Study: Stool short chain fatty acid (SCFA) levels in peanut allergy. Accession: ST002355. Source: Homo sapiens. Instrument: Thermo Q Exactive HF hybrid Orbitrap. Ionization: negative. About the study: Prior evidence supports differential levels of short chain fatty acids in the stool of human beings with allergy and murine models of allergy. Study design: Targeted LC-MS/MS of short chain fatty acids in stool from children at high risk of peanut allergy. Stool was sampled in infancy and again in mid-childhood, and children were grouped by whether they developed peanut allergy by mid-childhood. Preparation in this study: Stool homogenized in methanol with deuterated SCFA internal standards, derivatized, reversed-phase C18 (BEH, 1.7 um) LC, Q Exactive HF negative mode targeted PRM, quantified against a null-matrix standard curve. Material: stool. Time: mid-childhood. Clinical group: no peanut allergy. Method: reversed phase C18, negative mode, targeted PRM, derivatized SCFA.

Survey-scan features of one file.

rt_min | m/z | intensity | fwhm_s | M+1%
4.02 | 163.040 | 1.9e4 | 2 | -
4.02 | 168.002 | 1.7e4 | 1 | -
4.02 | 165.019 | 1.2e4 | 3 | -
4.02 | 191.107 | 1.1e4 | 5 | -
4.02 | 155.071 | 1.1e4 | 4 | -
4.02 | 185.118 | 7.8e3 | 2 | -
4.02 | 269.213 | 1.4e4 | 3 | -
4.02 | 199.097 | 9.2e3 | 3 | -
4.02 | 301.239 | 8.2e3 | 2 | -
4.02 | 179.071 | 8.1e3 | 2 | -
4.02 | 241.181 | 7.8e3 | 1 | -
4.02 | 297.244 | 6.2e3 | 1 | -
4.03 | 209.067 | 1.9e4 | 10 | -
4.03 | 271.229 | 8.8e3 | 2 | -
4.03 | 235.134 | 6.6e3 | 2 | -
4.03 | 237.108 | 5.6e3 | 2 | -
4.05 | 223.901 | 1.3e4 | 3 | -
4.05 | 404.847 | 3.1e4 | 3 | -
4.05 | 264.873 | 2.1e4 | 6 | -
4.05 | 279.862 | 2.0e4 | 4 | -
4.05 | 194.905 | 1.9e4 | 3 | -
4.05 | 408.842 | 1.6e4 | 4 | -
4.05 | 426.829 | 1.6e4 | 2 | -
4.05 | 408.824 | 1.6e4 | 3 | -
4.05 | 388.801 | 1.5e4 | 4 | -
4.05 | 262.859 | 1.2e4 | 2 | -
4.06 | 378.779 | 3.2e4 | 3 | 39
4.06 | 264.910 | 3.1e4 | 10 | -
4.06 | 297.828 | 3.0e4 | 4 | -
4.06 | 162.893 | 3.0e4 | 13 | -
4.06 | 332.847 | 2.9e4 | 4 | -
4.06 | 294.831 | 2.9e4 | 3 | -
4.06 | 262.852 | 2.7e4 | 4 | -
4.06 | 259.856 | 2.6e4 | 3 | -
4.06 | 437.814 | 2.5e4 | 4 | -
4.06 | 417.856 | 2.5e4 | 4 | -
4.06 | 373.849 | 2.4e4 | 4 | -
4.06 | 256.847 | 2.3e4 | 3 | -
4.06 | 385.834 | 2.3e4 | 3 | -
4.06 | 498.785 | 2.3e4 | 3 | -
4.06 | 320.891 | 2.2e4 | 6 | -
4.06 | 446.767 | 2.1e4 | 3 | -
4.06 | 190.975 | 2.1e4 | 4 | -
4.06 | 312.860 | 2.1e4 | 4 | -
4.06 | 165.894 | 2.0e4 | 3 | -
4.06 | 219.950 | 2.0e4 | 3 | -
4.06 | 220.849 | 2.0e4 | 3 | -
4.06 | 258.857 | 1.9e4 | 3 | -
4.06 | 354.829 | 1.9e4 | 2 | -
4.06 | 201.906 | 1.9e4 | 5 | -
4.06 | 453.822 | 1.8e4 | 7 | -
4.06 | 407.782 | 1.7e4 | 2 | -
4.06 | 226.901 | 1.7e4 | 7 | -
4.06 | 286.842 | 1.7e4 | 3 | -
4.06 | 453.787 | 1.5e4 | 2 | -
4.06 | 171.931 | 1.5e4 | 3 | -
4.06 | 378.853 | 1.5e4 | 2 | -
4.06 | 308.899 | 1.5e4 | 4 | -
4.06 | 266.855 | 1.4e4 | 3 | -
4.06 | 468.818 | 1.4e4 | 3 | -
4.06 | 171.946 | 1.3e4 | 2 | -
4.06 | 438.857 | 1.3e4 | 4 | -
4.06 | 344.851 | 1.3e4 | 3 | -
4.06 | 324.847 | 1.2e4 | 4 | -
4.06 | 492.772 | 1.1e4 | 2 | -
4.06 | 176.884 | 1.0e4 | 3 | -
4.07 | 314.875 | 3.2e4 | 4 | -
4.07 | 193.926 | 3.2e4 | 2 | -
4.07 | 455.788 | 3.2e4 | 3 | -
4.07 | 474.835 | 3.1e4 | 4 | -
4.07 | 259.920 | 2.9e4 | 4 | -
4.07 | 387.835 | 2.7e4 | 6 | -
4.07 | 278.854 | 2.6e4 | 6 | -
4.07 | 397.827 | 2.6e4 | 3 | -
4.07 | 420.860 | 2.5e4 | 16 | -
4.07 | 392.871 | 2.5e4 | 11 | -
4.07 | 195.924 | 2.4e4 | 4 | -
4.07 | 447.828 | 2.3e4 | 5 | -
4.07 | 159.893 | 2.2e4 | 15 | -
4.07 | 388.843 | 2.0e4 | 3 | -
4.07 | 325.845 | 1.9e4 | 4 | -
4.07 | 199.921 | 1.9e4 | 11 | -
4.07 | 268.869 | 1.8e4 | 4 | -
4.07 | 308.857 | 1.8e4 | 3 | -
4.07 | 365.815 | 1.7e4 | 6 | -
4.07 | 376.887 | 1.5e4 | 4 | -
4.07 | 419.856 | 1.4e4 | 3 | -
4.07 | 288.859 | 1.4e4 | 2 | -
4.07 | 335.863 | 1.4e4 | 3 | -
4.07 | 381.788 | 1.3e4 | 2 | -
4.07 | 326.880 | 1.3e4 | 4 | -
4.07 | 344.867 | 1.3e4 | 4 | -
4.07 | 441.810 | 1.3e4 | 5 | -
4.07 | 305.900 | 1.3e4 | 7 | -
4.07 | 314.861 | 1.2e4 | 2 | -
4.07 | 383.858 | 1.2e4 | 6 | -
4.07 | 316.870 | 1.2e4 | 7 | -
4.07 | 348.813 | 1.1e4 | 2 | -
4.07 | 202.929 | 1.1e4 | 3 | -
4.07 | 478.831 | 1.1e4 | 3 | -
